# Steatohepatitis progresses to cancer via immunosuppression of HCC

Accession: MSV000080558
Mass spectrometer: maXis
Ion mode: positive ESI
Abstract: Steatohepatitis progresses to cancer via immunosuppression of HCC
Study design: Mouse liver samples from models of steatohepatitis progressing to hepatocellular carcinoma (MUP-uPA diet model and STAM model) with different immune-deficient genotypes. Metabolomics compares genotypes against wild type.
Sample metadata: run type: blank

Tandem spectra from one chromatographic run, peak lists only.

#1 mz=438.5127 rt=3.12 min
[106.064,11], [114.039,10], [114.055,13]
[125.071,16], [126.058,9], [143.081,10]
[160.044,100], [161.092,36], [163.108,19]
[259.073,8], [333.089,16], [350.136,13]
[351.166,7], [353.182,9]

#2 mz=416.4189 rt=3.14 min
[106.065,16], [114.038,25], [114.053,13]
[125.073,9], [126.054,7], [143.082,16]
[144.067,12], [160.043,100], [161.046,8]
[161.093,26], [162.037,7], [163.108,23]
[333.093,20], [353.185,12]

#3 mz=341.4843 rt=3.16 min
[98.063,11], [106.066,11], [114.038,15]
[114.055,32], [125.071,21], [133.051,12]
[144.068,12], [160.044,100], [161.094,37]
[163.110,30], [205.119,20], [238.090,11]
[315.148,10], [333.090,17]

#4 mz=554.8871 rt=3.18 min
[114.055,32], [125.063,19], [160.043,100]
[161.091,67], [163.107,27], [173.074,20]
[173.129,49], [191.082,21], [200.104,20]
[201.065,19], [202.117,18], [333.093,43]
[511.212,19], [554.880,20]

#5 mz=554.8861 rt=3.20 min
[106.066,14], [110.072,24], [114.039,19]
[143.081,22], [160.044,100], [161.043,22]
[161.092,77], [163.105,14], [173.129,23]
[201.125,28], [259.065,14], [333.093,22]
[553.300,16], [554.889,14]

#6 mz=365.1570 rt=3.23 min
[80.047,19], [87.025,12], [106.064,14]
[114.036,29], [114.055,43], [125.070,20]
[135.062,14], [144.067,18], [160.043,100]
[161.093,49], [163.108,43], [201.067,25]
[293.135,12], [333.089,19]

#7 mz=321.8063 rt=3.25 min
[96.044,15], [98.059,11], [105.033,13]
[114.053,24], [125.071,21], [126.054,17]
[133.050,19], [143.083,16], [144.066,12]
[160.043,100], [161.047,11], [161.094,55]
[163.108,74], [295.146,14]

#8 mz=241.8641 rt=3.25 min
[80.049,21], [87.025,26], [98.060,26]
[114.039,17], [114.054,51], [138.064,21]
[143.040,16], [143.081,20], [160.043,66]
[161.093,45], [162.081,26], [163.108,100]
[168.071,19], [224.085,25]

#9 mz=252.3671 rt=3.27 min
[106.066,14], [114.036,14], [114.056,15]
[126.055,16], [133.047,15], [143.085,37]
[160.045,100], [161.091,49], [163.111,38]
[164.094,14], [173.072,13], [205.121,34]
[206.123,16], [242.117,17]

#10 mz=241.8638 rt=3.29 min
[80.046,23], [84.044,28], [85.028,21]
[105.032,29], [114.040,23], [114.054,99]
[143.080,36], [147.069,35], [160.042,100]
[161.094,61], [162.101,41], [163.082,29]
[163.108,94], [184.058,25]

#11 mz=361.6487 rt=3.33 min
[98.056,27], [106.066,31], [108.043,24]
[114.037,39], [114.051,24], [125.072,48]
[126.056,21], [133.048,31], [143.080,22]
[160.044,100], [161.093,48], [162.043,22]
[163.107,63], [333.088,46]

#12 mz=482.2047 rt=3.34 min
[97.029,15], [98.058,12], [114.036,20]
[114.055,25], [125.072,28], [143.082,14]
[144.060,11], [150.056,18], [160.043,100]
[161.091,58], [163.109,27], [201.068,19]
[350.137,21], [482.200,19]

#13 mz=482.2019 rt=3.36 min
[114.037,20], [114.054,23], [125.073,25]
[126.057,21], [133.047,15], [143.084,21]
[160.043,100], [161.048,13], [161.092,93]
[163.109,18], [201.067,13], [295.147,15]
[333.093,20], [482.202,26]

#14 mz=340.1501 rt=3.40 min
[80.048,11], [96.045,9], [98.058,17]
[106.065,12], [114.037,17], [114.057,20]
[125.070,9], [133.052,12], [160.043,100]
[161.044,9], [161.092,35], [163.108,25]
[205.117,10], [333.089,17]

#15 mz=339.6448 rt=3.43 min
[80.048,14], [84.044,11], [106.064,14]
[114.037,24], [114.055,25], [125.070,14]
[126.056,16], [144.066,10], [160.043,100]
[161.045,10], [161.093,27], [163.107,30]
[187.106,12], [201.068,10]

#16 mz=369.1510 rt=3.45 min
[84.080,10], [91.051,9], [96.043,10]
[114.037,15], [114.055,9], [126.059,19]
[127.039,10], [143.083,13], [160.044,100]
[161.046,13], [161.091,24], [163.109,21]
[333.089,15], [333.152,17]

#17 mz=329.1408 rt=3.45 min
[84.044,8], [87.025,7], [98.059,8]
[106.067,11], [114.037,22], [114.055,18]
[125.071,10], [126.054,7], [160.043,100]
[161.047,7], [161.092,26], [163.107,26]
[201.066,12], [295.150,7]

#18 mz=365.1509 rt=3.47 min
[98.059,13], [108.044,16], [110.077,12]
[114.055,36], [125.072,21], [133.047,10]
[160.044,100], [161.094,34], [162.036,12]
[163.109,15], [201.064,21], [333.092,26]
[334.075,11], [351.162,17]

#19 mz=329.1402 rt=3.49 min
[84.044,7], [97.027,7], [106.064,14]
[114.036,19], [114.054,30], [125.072,15]
[126.054,8], [143.083,12], [160.043,100]
[161.044,13], [161.093,25], [163.108,42]
[173.070,7], [201.064,9]

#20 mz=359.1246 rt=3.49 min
[80.049,11], [90.053,9], [106.064,14]
[108.046,10], [114.038,8], [114.055,20]
[126.055,11], [143.081,17], [160.044,100]
[161.046,8], [161.093,21], [163.107,12]
[174.063,9], [333.085,12]

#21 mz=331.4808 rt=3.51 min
[87.027,15], [98.059,10], [106.066,19]
[108.044,10], [114.038,15], [114.055,32]
[125.073,19], [126.055,12], [133.049,11]
[143.083,12], [160.043,100], [161.045,14]
[161.091,31], [163.107,31]

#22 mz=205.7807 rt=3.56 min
[97.026,15], [98.064,25], [113.125,14]
[114.062,14], [115.063,24], [117.065,21]
[125.071,49], [135.054,15], [138.064,16]
[147.073,39], [161.093,38], [163.108,100]
[164.044,15], [189.078,17]

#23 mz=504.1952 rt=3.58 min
[106.067,12], [114.037,27], [118.067,12]
[134.059,10], [160.043,100], [161.093,45]
[162.041,12], [163.108,19], [173.078,9]
[201.068,15], [213.066,17], [333.091,10]
[334.099,11], [351.171,9]

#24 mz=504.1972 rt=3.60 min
[98.059,14], [106.064,20], [111.073,13]
[114.034,12], [114.056,21], [143.084,27]
[160.043,100], [161.091,35], [163.110,15]
[201.064,24], [202.065,13], [333.086,17]
[334.094,15], [351.170,14]

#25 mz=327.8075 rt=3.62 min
[98.060,10], [106.066,27], [107.065,8]
[108.044,11], [114.038,24], [114.055,31]
[125.070,26], [126.053,12], [143.085,8]
[160.043,100], [161.092,38], [163.109,40]
[201.064,9], [259.071,10]

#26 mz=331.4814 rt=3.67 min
[106.066,24], [108.045,11], [114.038,23]
[114.055,21], [125.071,12], [126.055,11]
[133.049,13], [144.065,14], [146.061,10]
[160.044,100], [161.045,14], [161.093,22]
[162.037,10], [163.108,38]

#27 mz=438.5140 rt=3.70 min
[106.067,15], [114.038,14], [114.054,23]
[125.071,19], [126.055,20], [143.081,21]
[144.068,10], [160.043,100], [161.046,14]
[161.093,45], [163.108,29], [173.073,14]
[333.089,15], [350.136,10]

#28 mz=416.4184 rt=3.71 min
[106.065,18], [114.037,26], [114.055,15]
[125.070,15], [143.082,14], [150.057,10]
[160.043,100], [161.092,34], [162.037,10]
[163.107,13], [201.066,9], [220.131,7]
[259.070,9], [333.089,25]

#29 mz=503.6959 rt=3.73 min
[106.070,9], [114.037,15], [114.056,12]
[125.071,8], [143.080,7], [150.057,12]
[160.042,100], [161.092,31], [162.041,9]
[173.070,9], [201.067,13], [259.072,11]
[333.088,18], [351.167,7]

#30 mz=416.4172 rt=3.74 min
[80.050,5], [106.066,16], [114.037,22]
[114.055,18], [125.070,6], [126.054,6]
[143.083,5], [160.043,100], [161.047,7]
[161.092,20], [163.108,14], [173.071,6]
[201.069,14], [333.090,14]

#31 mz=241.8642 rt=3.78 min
[114.053,25], [125.071,30], [143.082,19]
[144.064,23], [145.072,24], [147.071,28]
[160.042,100], [161.045,22], [163.107,83]
[174.895,20], [189.089,16], [218.114,19]
[224.088,33], [228.127,17]

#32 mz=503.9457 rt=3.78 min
[98.058,8], [106.064,16], [114.039,22]
[114.054,12], [125.069,19], [126.070,9]
[150.060,17], [160.042,100], [161.093,18]
[163.106,12], [217.067,12], [333.092,36]
[334.092,8], [361.151,8]

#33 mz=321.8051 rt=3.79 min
[80.049,13], [98.060,29], [105.034,16]
[114.039,19], [114.054,45], [125.072,38]
[126.055,19], [133.048,14], [143.085,18]
[144.066,27], [160.043,100], [161.093,78]
[163.108,81], [295.151,25]

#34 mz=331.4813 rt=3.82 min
[87.024,9], [97.029,10], [106.064,18]
[108.043,10], [114.038,17], [114.054,24]
[118.065,10], [125.070,14], [146.059,10]
[160.043,100], [161.094,27], [163.108,35]
[201.067,14], [259.075,11]

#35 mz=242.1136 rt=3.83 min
[84.044,15], [85.028,10], [106.064,34]
[114.040,26], [114.053,38], [119.059,11]
[143.085,18], [145.100,11], [146.058,19]
[156.063,10], [160.045,42], [161.093,21]
[163.109,100], [233.092,10]

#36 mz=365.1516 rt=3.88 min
[106.066,22], [114.053,15], [116.075,10]
[126.054,13], [132.083,11], [133.049,14]
[160.043,100], [161.094,34], [163.109,27]
[164.112,10], [203.104,10], [227.808,10]
[328.141,10], [339.818,10]

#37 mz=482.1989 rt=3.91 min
[114.037,26], [120.075,14], [125.070,27]
[126.056,16], [143.083,14], [150.053,12]
[160.043,100], [161.040,12], [161.093,88]
[163.109,24], [333.088,24], [333.151,12]
[416.663,13], [482.198,25]

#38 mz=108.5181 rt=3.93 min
[87.004,100], [95.046,18], [96.008,27]
[99.878,13], [99.941,20], [105.015,20]

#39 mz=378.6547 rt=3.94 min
[106.063,49], [114.041,18], [114.052,25]
[125.074,19], [160.043,100], [161.048,26]
[161.094,74], [162.043,22], [163.111,57]
[175.089,24], [201.065,19], [293.143,24]
[333.094,36], [355.197,20]

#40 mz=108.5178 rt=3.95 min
[77.999,43], [86.882,39], [87.004,80]
[87.059,15], [87.113,23], [90.947,34]
[96.010,100]

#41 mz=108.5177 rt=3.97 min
[77.998,27], [87.005,100], [87.899,15]
[93.013,40], [96.010,60], [97.010,26]

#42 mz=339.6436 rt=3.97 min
[98.060,17], [106.064,12], [114.035,11]
[114.056,18], [125.071,25], [126.054,11]
[133.031,8], [143.083,15], [160.043,100]
[161.093,42], [163.109,41], [221.112,9]
[228.095,7], [333.087,24]

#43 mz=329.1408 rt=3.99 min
[80.048,8], [106.065,15], [108.045,8]
[114.038,14], [114.055,28], [118.065,6]
[123.028,6], [125.070,11], [126.058,10]
[160.043,100], [161.045,8], [161.093,34]
[163.109,26], [191.085,6]

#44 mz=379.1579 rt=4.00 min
[108.046,17], [114.037,13], [125.074,15]
[160.041,100], [161.095,31], [163.107,60]
[173.074,17], [201.067,20], [215.088,14]
[220.060,13], [278.136,13], [315.141,13]
[333.086,19], [351.166,13]

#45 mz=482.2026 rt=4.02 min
[106.065,18], [114.056,23], [125.071,23]
[126.057,12], [143.085,16], [150.060,14]
[160.002,13], [160.043,100], [161.092,77]
[163.108,31], [259.070,15], [333.095,16]
[462.264,23], [480.277,19]

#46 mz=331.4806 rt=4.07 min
[79.053,6], [106.065,16], [108.043,6]
[114.037,23], [114.055,16], [125.071,11]
[133.052,7], [143.083,8], [144.067,6]
[160.043,100], [161.043,8], [161.093,29]
[163.108,31], [201.068,11]

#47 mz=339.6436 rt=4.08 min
[80.048,17], [106.065,16], [114.037,17]
[114.054,16], [115.040,11], [118.067,15]
[125.070,18], [126.055,17], [133.050,13]
[160.042,100], [161.092,30], [163.107,15]
[247.092,12], [333.092,19]

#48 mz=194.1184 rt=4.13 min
[105.072,11], [118.065,8], [135.044,12]
[153.089,5], [161.093,7], [170.972,11]
[177.107,10], [182.045,4], [194.120,100]

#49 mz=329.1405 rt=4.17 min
[98.060,11], [106.065,13], [108.046,10]
[114.037,13], [114.055,23], [125.073,12]
[126.055,14], [133.052,11], [144.066,10]
[160.043,100], [161.093,28], [162.038,14]
[163.108,37], [201.069,9]

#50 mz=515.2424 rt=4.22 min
[86.097,69], [114.055,47], [115.042,27]
[136.071,26], [160.044,100], [161.094,73]
[162.045,27], [173.128,96], [181.112,24]
[201.120,46], [209.101,26], [334.095,32]
[510.487,31], [515.242,45]

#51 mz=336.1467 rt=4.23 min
[80.048,21], [106.064,15], [108.043,14]
[114.038,26], [114.058,20], [125.070,27]
[128.057,17], [143.085,19], [160.043,100]
[161.094,21], [163.106,47], [175.083,14]
[187.110,20], [333.095,21]

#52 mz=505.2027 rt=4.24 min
[80.048,8], [98.060,11], [106.063,16]
[114.037,21], [114.053,10], [125.070,7]
[126.055,13], [143.081,7], [160.044,100]
[161.041,7], [161.092,28], [191.082,10]
[201.068,14], [333.089,21]

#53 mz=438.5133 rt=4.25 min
[106.066,10], [114.037,11], [114.055,10]
[125.071,19], [126.057,16], [143.081,16]
[160.043,100], [161.044,8], [161.092,28]
[163.110,31], [191.082,7], [201.068,7]
[333.092,16], [350.136,9]

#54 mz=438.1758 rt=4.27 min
[106.066,8], [114.039,17], [114.053,14]
[125.070,14], [126.054,9], [143.082,10]
[144.064,8], [160.042,100], [161.043,8]
[161.093,32], [163.108,24], [191.077,8]
[201.067,9], [333.091,19]

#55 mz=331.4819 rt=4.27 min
[80.049,15], [106.062,9], [114.038,9]
[114.055,30], [125.073,12], [126.054,20]
[143.083,11], [160.044,100], [161.048,17]
[161.092,25], [162.041,12], [163.107,32]
[174.052,9], [201.067,13]

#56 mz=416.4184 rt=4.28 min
[106.066,16], [114.038,13], [114.055,8]
[125.071,8], [143.082,9], [160.042,100]
[161.045,9], [161.093,16], [162.038,9]
[163.107,15], [201.065,15], [259.073,6]
[333.091,16], [351.167,8]

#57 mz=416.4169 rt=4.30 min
[106.065,22], [114.038,19], [114.055,12]
[125.071,13], [126.057,8], [143.081,9]
[160.043,100], [161.046,9], [161.093,21]
[163.108,11], [191.086,6], [201.067,7]
[259.071,8], [333.093,17]

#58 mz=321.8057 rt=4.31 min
[85.030,10], [95.050,11], [98.059,19]
[114.054,36], [125.073,40], [126.056,19]
[143.080,30], [144.064,19], [160.043,100]
[161.092,78], [163.107,52], [259.131,11]
[277.139,11], [295.151,12]

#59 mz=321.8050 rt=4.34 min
[80.049,28], [84.044,15], [105.032,20]
[114.037,15], [114.054,34], [125.071,22]
[126.055,19], [143.081,15], [160.042,100]
[161.093,56], [163.108,70], [173.072,13]
[293.129,16], [295.152,13]

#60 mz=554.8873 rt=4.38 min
[114.056,16], [125.071,31], [143.086,20]
[160.044,100], [161.089,42], [163.109,28]
[173.128,25], [213.070,14], [333.090,25]
[334.094,12], [352.171,14], [353.174,14]
[379.153,11], [554.884,19]

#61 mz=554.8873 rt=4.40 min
[106.065,24], [114.057,12], [116.073,11]
[143.082,12], [150.058,12], [160.042,100]
[161.094,43], [163.110,10], [173.124,10]
[315.154,11], [324.140,10], [333.089,18]
[510.194,11], [554.882,34]

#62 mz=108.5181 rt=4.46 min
[87.004,10], [89.508,5], [96.010,32]
[98.512,100]

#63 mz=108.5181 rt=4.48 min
[86.006,46], [87.003,100], [87.035,33]
[96.009,78]

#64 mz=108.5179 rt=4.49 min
[78.000,34], [87.004,100], [90.901,20]
[96.005,84]

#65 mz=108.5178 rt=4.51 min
[87.003,100], [92.049,9], [96.008,30]
[105.029,11]

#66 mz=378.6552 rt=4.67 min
[80.048,20], [106.065,22], [114.038,24]
[115.038,24], [125.072,18], [126.055,25]
[134.050,18], [160.042,100], [161.097,38]
[163.109,51], [171.052,17], [218.098,16]
[304.114,32], [371.126,18]

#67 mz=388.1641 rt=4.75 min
[80.048,15], [98.056,14], [133.050,15]
[146.061,20], [147.075,14], [156.047,13]
[160.042,100], [161.050,19], [161.094,21]
[162.096,13], [163.108,39], [202.116,13]
[210.074,14], [259.092,12]

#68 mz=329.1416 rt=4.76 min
[80.049,16], [98.061,10], [106.066,24]
[114.041,14], [114.055,23], [125.071,9]
[143.084,13], [144.065,9], [160.043,100]
[161.047,18], [161.093,24], [163.108,29]
[164.112,9], [201.065,9]

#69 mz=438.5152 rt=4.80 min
[96.046,8], [106.067,7], [114.037,8]
[114.055,15], [126.054,9], [143.083,11]
[160.044,100], [161.048,8], [161.094,49]
[163.107,17], [333.093,14], [350.137,10]
[351.169,8], [402.667,10]

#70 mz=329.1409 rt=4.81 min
[80.048,12], [105.034,22], [106.065,24]
[114.036,16], [114.053,22], [125.073,10]
[126.053,28], [160.043,100], [161.046,15]
[161.093,46], [163.111,64], [201.067,19]
[213.070,14], [259.072,11]

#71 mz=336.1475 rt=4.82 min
[80.048,16], [91.051,22], [114.035,30]
[114.057,48], [115.058,16], [125.069,28]
[126.055,19], [143.084,25], [160.043,100]
[161.092,52], [163.108,24], [187.105,18]
[205.117,19], [228.149,16]

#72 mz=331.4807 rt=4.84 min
[96.045,15], [105.033,11], [106.066,22]
[114.039,24], [114.055,34], [125.072,14]
[126.056,13], [143.080,10], [160.043,100]
[161.093,24], [163.108,49], [201.068,11]
[202.070,12], [295.150,12]

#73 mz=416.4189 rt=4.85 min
[106.066,12], [114.038,16], [114.055,9]
[125.071,7], [143.081,5], [160.043,100]
[161.046,6], [161.090,11], [163.107,20]
[173.071,6], [201.066,9], [259.072,7]
[333.091,16], [353.176,7]

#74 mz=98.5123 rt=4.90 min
[87.999,55], [95.010,97], [96.010,100]

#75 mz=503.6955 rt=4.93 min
[106.068,11], [114.038,9], [114.053,10]
[125.069,7], [126.057,8], [150.061,5]
[160.044,100], [161.092,31], [163.109,9]
[201.066,13], [293.138,6], [314.112,6]
[333.092,12], [334.099,9]

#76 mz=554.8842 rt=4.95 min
[125.071,23], [144.086,21], [160.043,100]
[161.095,71], [163.107,64], [173.131,35]
[201.070,62], [201.124,20], [209.098,20]
[222.077,28], [333.094,32], [345.153,20]
[528.493,21], [553.282,21]

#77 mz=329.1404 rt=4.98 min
[80.048,16], [96.045,22], [106.067,31]
[108.044,20], [114.038,25], [114.055,58]
[125.071,17], [143.083,18], [160.041,100]
[161.047,22], [161.094,19], [163.108,71]
[173.069,12], [201.067,33]

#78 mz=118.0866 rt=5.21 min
[75.949,5], [118.087,100]

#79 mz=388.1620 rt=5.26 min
[80.048,15], [108.047,20], [114.055,34]
[143.061,17], [160.043,100], [161.094,43]
[163.108,46], [201.062,15], [208.108,24]
[316.108,16], [328.148,15], [361.146,16]
[369.895,16], [386.160,16]

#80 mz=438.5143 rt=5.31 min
[98.060,14], [106.067,17], [114.039,18]
[114.054,22], [125.071,25], [126.056,22]
[143.081,14], [160.044,100], [161.045,17]
[161.093,90], [163.109,44], [293.132,13]
[333.085,20], [336.653,15]

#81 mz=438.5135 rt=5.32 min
[80.048,11], [114.037,25], [120.070,10]
[126.054,13], [143.084,10], [144.069,10]
[160.043,100], [161.044,15], [161.092,26]
[163.109,22], [220.132,13], [259.128,10]
[336.148,10], [351.159,14]

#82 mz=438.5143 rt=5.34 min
[80.050,29], [114.036,13], [125.072,9]
[126.056,10], [150.058,15], [160.043,100]
[161.093,48], [163.111,19], [191.081,8]
[293.141,8], [295.145,8], [333.094,10]
[350.128,11], [353.176,8]

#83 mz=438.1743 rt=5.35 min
[98.059,17], [114.055,19], [125.070,25]
[126.055,15], [143.083,30], [160.043,100]
[161.043,12], [161.092,52], [163.108,27]
[173.075,12], [295.149,15], [332.131,14]
[333.091,17], [350.127,12]

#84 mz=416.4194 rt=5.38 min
[98.059,6], [106.064,14], [114.037,15]
[114.054,12], [125.070,13], [146.081,5]
[160.043,100], [161.091,26], [163.111,13]
[174.056,5], [201.066,7], [315.145,6]
[333.089,14], [334.159,6]

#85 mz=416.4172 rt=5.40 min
[80.050,7], [108.045,9], [114.040,14]
[114.052,18], [125.072,16], [145.076,8]
[160.043,100], [161.042,7], [161.094,28]
[162.100,8], [163.109,13], [201.066,9]
[295.151,7], [333.092,12]

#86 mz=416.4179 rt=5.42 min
[98.060,10], [106.066,9], [114.039,13]
[114.053,8], [115.037,7], [143.082,10]
[144.067,7], [160.043,100], [161.048,8]
[161.092,14], [163.109,11], [173.072,6]
[201.067,10], [333.090,6]

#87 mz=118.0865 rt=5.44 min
[76.932,7], [118.087,100]

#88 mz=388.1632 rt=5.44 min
[108.057,18], [114.055,45], [143.084,33]
[160.043,100], [161.092,46], [163.109,41]
[203.104,23], [216.079,25], [218.079,18]
[218.115,20], [293.740,19], [308.162,19]
[317.954,20], [333.085,18]

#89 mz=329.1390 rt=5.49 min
[114.038,11], [114.055,12], [125.071,18]
[126.056,9], [133.049,11], [147.071,10]
[160.042,100], [161.046,9], [161.076,11]
[161.096,28], [163.107,45], [201.071,10]
[233.093,13], [259.070,11]

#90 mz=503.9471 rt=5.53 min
[106.068,27], [114.055,19], [125.073,19]
[126.061,15], [143.084,17], [146.063,17]
[160.043,100], [161.043,22], [161.095,28]
[163.103,19], [175.082,12], [214.067,12]
[362.156,12], [432.691,14]

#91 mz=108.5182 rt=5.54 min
[77.976,22], [86.006,34], [86.023,31]
[87.006,100], [96.008,53], [98.013,26]
[99.952,27]
